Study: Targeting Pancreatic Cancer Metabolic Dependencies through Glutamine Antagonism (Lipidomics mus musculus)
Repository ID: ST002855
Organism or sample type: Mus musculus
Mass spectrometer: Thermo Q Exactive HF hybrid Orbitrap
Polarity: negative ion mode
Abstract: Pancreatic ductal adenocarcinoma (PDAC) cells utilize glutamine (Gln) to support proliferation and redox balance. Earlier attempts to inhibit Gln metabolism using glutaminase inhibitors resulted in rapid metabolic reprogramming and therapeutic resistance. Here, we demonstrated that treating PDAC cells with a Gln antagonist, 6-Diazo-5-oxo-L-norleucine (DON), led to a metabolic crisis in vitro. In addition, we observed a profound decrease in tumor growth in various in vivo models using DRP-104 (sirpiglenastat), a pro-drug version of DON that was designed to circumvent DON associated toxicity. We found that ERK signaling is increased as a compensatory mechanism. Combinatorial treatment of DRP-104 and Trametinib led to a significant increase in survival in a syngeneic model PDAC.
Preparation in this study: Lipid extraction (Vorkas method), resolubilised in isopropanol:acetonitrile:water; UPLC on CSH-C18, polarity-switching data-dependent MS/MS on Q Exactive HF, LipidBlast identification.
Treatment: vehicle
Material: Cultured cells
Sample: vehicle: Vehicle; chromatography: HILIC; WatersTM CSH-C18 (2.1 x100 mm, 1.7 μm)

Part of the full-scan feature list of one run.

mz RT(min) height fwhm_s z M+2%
855.5416 8.63 7.6e3 8 1 -
981.5045 8.63 7.3e3 9 1 -
780.4812 8.65 1.9e4 13 1 -
845.5206 8.68 6.6e3 8 - -
809.5186 8.72 2.1e4 14 1 -
991.5553 8.72 7.0e3 9 1 -
804.5026 8.74 3.9e4 9 1 12
739.4893 8.74 1.8e4 8 1 -
712.4706 8.74 1.8e4 8 1 32
774.4611 8.74 1.1e4 7 1 -
790.4869 8.74 9.7e3 7 1 -
794.4737 8.74 8.7e3 8 1 -
821.4939 8.74 6.9e3 8 1 -
818.5180 8.76 3.3e4 9 1 -
886.5059 8.76 1.8e4 8 1 -
872.4900 8.76 1.2e4 7 1 -
662.4779 8.76 1.1e4 9 1 -
801.4917 8.76 9.0e3 10 1 -
900.5217 8.76 7.7e3 8 - -
808.5153 8.79 4.2e4 13 - -
807.5049 8.81 1.4e4 9 - -
916.5271 8.81 1.0e4 16 - -
830.4979 8.81 7.4e3 13 - -
862.5632 8.89 2.7e4 8 1 14
769.5040 8.92 2.2e4 8 1 -
845.5201 8.94 3.9e4 9 1 17
827.5549 8.96 4.8e4 8 1 14
841.5705 8.96 4.4e4 8 1 14
909.5572 8.96 2.5e4 9 1 -
735.5228 8.96 2.4e4 8 1 -
895.5391 8.96 2.0e4 8 1 12
685.5301 8.96 1.7e4 8 1 -
867.5412 8.96 1.3e4 9 1 -
797.5134 8.96 1.1e4 8 1 -
923.5742 8.96 9.9e3 8 1 -
991.5612 8.96 8.5e3 8 1 -
977.5448 8.96 7.9e3 8 1 -
820.5006 8.96 7.6e3 5 - -
813.5383 8.96 7.4e3 5 1 -
927.5232 8.96 6.9e3 9 - -
817.5259 8.98 1.3e4 10 1 -
827.5075 9.00 1.2e4 14 1 19
774.5302 9.03 9.3e3 13 1 -
721.5042 9.03 7.7e3 7 - -
941.5389 9.05 1.8e4 14 1 27
994.5239 9.05 1.6e4 8 1 -
795.5198 9.05 8.4e3 12 1 -
902.4926 9.05 6.9e3 10 - -
738.4861 9.07 4.4e4 8 1 29
765.5045 9.07 4.2e4 8 1 12
912.5211 9.07 3.8e4 8 1 18
898.5055 9.07 2.3e4 9 1 13
688.4933 9.07 2.1e4 9 1 13
800.4760 9.07 2.1e4 8 1 -
926.5365 9.07 1.9e4 8 1 -
820.4891 9.07 1.9e4 9 1 44
816.5022 9.07 1.7e4 10 1 19
847.5084 9.07 1.6e4 9 1 -
980.5093 9.07 1.5e4 8 1 -
823.4638 9.07 8.7e3 9 1 -
888.4768 9.07 7.5e3 9 1 51
440.2841 9.07 7.0e3 20 - -
929.5122 9.07 6.9e3 8 - -
806.4737 9.09 8.4e3 8 1 -
893.5567 9.13 2.9e4 12 1 17
746.5359 9.13 8.4e3 10 1 -
871.5360 9.18 5.7e4 9 1 17
553.8757 9.18 2.4e4 9 1 -
539.8600 9.18 1.3e4 13 - -
598.8947 9.18 8.5e3 12 - -
469.8541 9.18 6.6e3 7 - -
965.5396 9.20 1.6e4 8 1 -
784.5150 9.22 1.6e4 21 - -
843.5412 9.22 1.5e4 10 - -
797.5358 9.22 8.0e3 10 - -
798.5317 9.22 6.9e3 9 - -
812.5466 9.24 4.6e4 9 1 15
828.5643 9.26 3.7e4 8 1 11
785.5182 9.29 8.0e3 17 - -
827.5559 9.29 7.9e3 11 - -
745.5519 9.31 1.3e4 8 1 -
841.5706 9.31 6.5e3 11 - -
796.5726 9.33 1.0e4 8 1 -
941.5398 9.35 1.3e4 10 1 25
821.5197 9.40 3.5e4 9 1 13
938.5371 9.40 3.5e4 9 1 17
924.5214 9.40 2.2e4 9 1 -
714.5091 9.40 2.0e4 8 1 -
846.5051 9.40 1.9e4 9 1 34
826.4919 9.40 1.8e4 9 1 -
873.5240 9.40 1.7e4 9 1 14
842.5178 9.40 1.7e4 8 1 -
1006.5252 9.40 1.2e4 9 1 -
928.5076 9.40 8.2e3 8 1 -
832.4893 9.40 7.0e3 8 - -
914.4940 9.40 6.8e3 9 1 -
791.5205 9.42 4.5e4 9 1 29
764.5020 9.42 4.0e4 9 1 24
619.4352 9.42 3.1e4 10 1 9
952.5523 9.42 1.9e4 8 1 -
849.4790 9.42 1.0e4 9 1 -
1020.5401 9.42 1.0e4 10 1 -
941.5117 9.42 6.5e3 8 1 -
808.5151 9.44 1.2e4 9 1 -
760.4934 9.46 3.7e4 9 1 -
539.8598 9.46 1.0e4 9 - -
833.5204 9.50 3.2e4 8 1 17
753.5432 9.50 2.9e4 8 1 10
569.4543 9.50 2.7e4 9 1 -
735.5674 9.52 6.2e4 8 1 11
758.4994 9.52 1.8e4 12 1 -
542.4352 9.52 1.4e4 8 1 44
771.5198 9.52 1.1e4 20 - -
721.5515 9.52 9.3e3 9 1 -
566.4796 9.52 7.2e3 9 1 -
824.5465 9.55 1.4e4 8 1 -
906.5495 9.55 7.1e3 8 1 -
920.5655 9.55 6.6e3 13 1 -
422.9323 9.59 1.9e4 31 - -
750.5310 9.59 1.5e4 10 1 17
953.5379 9.59 8.5e3 8 - -
784.5150 9.61 1.8e4 16 1 -
967.5551 9.61 1.5e4 9 1 21
909.5519 9.61 8.5e3 16 1 -
746.4993 9.63 1.7e4 9 1 -
925.5459 9.63 1.0e4 8 - -
819.5412 9.66 4.9e4 10 1 15
485.3642 9.66 1.4e4 8 1 -
855.5388 9.68 2.9e4 9 - -
864.5781 9.68 1.9e4 9 1 15
858.5132 9.68 9.0e3 9 1 -
831.4947 9.68 8.5e3 9 - -
553.8757 9.70 2.4e4 12 1 -
747.5202 9.70 1.6e4 13 - -
897.5524 9.70 1.6e4 16 1 16
596.8947 9.70 1.2e4 7 - -
651.9134 9.70 1.2e4 9 - -
782.8574 9.70 9.0e3 10 - -
727.4548 9.70 8.6e3 12 1 -
549.8811 9.70 6.8e3 10 - -
923.5271 9.70 6.5e3 8 - -
660.4623 9.72 1.5e4 9 1 -
766.5620 9.72 1.0e4 6 1 -
822.5885 9.74 6.4e3 10 1 -
810.5310 9.76 1.2e4 13 1 -
937.5433 9.79 1.1e4 17 - -
714.5095 9.79 7.4e3 10 - -
873.5244 9.79 7.2e3 10 1 -
951.5600 9.81 4.7e4 10 1 16
718.5043 9.81 2.4e4 8 1 -
954.5347 9.81 1.1e4 12 1 22
1033.5637 9.83 1.5e4 9 1 -
927.5162 9.83 1.2e4 10 1 42
1019.5478 9.83 8.8e3 10 - -
746.5359 9.83 6.9e3 10 - -
695.4672 9.85 9.3e3 10 1 -
761.5831 9.87 3.8e4 13 1 12
772.5148 9.87 1.5e4 13 1 -
710.4782 9.87 9.5e3 10 1 -
829.5707 9.89 1.7e4 9 1 -
815.5545 9.89 1.0e4 5 - -
723.5228 9.89 7.2e3 7 1 -
733.5518 9.92 2.5e4 9 1 11
750.5424 9.92 8.8e3 7 1 -
895.5726 9.94 3.9e4 12 1 16
776.5468 9.94 1.7e4 13 1 -
894.2079 9.94 1.7e4 8 1 70
877.2169 9.94 6.5e3 7 1 61
733.5045 9.96 1.2e4 14 - -
771.5196 9.96 7.1e3 10 - -
753.4703 10.00 7.0e3 13 1 -
671.4672 10.02 6.5e4 13 1 10
822.5676 10.02 8.4e3 8 1 -
502.9690 10.02 6.5e3 161 - -
847.5359 10.05 2.6e4 13 1 18
736.5149 10.05 1.1e4 8 1 -
768.4814 10.05 1.1e4 10 1 -
750.5307 10.07 6.4e4 8 1 12
762.5307 10.07 5.9e4 12 1 14
748.5150 10.07 1.1e4 9 - -
800.5469 10.09 1.4e4 18 1 -
882.5497 10.09 6.7e3 14 1 -
799.5514 10.11 1.2e4 13 - -
721.4832 10.13 6.7e3 16 - -
838.5622 10.15 2.5e4 8 1 -
941.5393 10.20 2.8e4 13 1 15
784.5151 10.20 2.0e4 9 1 -
818.4974 10.20 1.2e4 8 1 -
991.5551 10.22 1.7e4 8 1 -
759.5199 10.22 9.4e3 16 1 -
845.5567 10.24 2.1e4 14 1 17
761.5829 10.24 1.9e4 8 1 -
1023.5427 10.26 8.5e3 13 - -
873.5516 10.29 1.2e4 9 1 -
708.5197 10.31 1.4e4 8 1 -
790.5230 10.31 7.2e3 9 - -
804.5394 10.31 6.6e3 10 1 -
809.5203 10.33 1.1e4 8 1 -
762.5094 10.33 9.3e3 8 1 -
792.5777 10.35 1.3e4 9 1 -
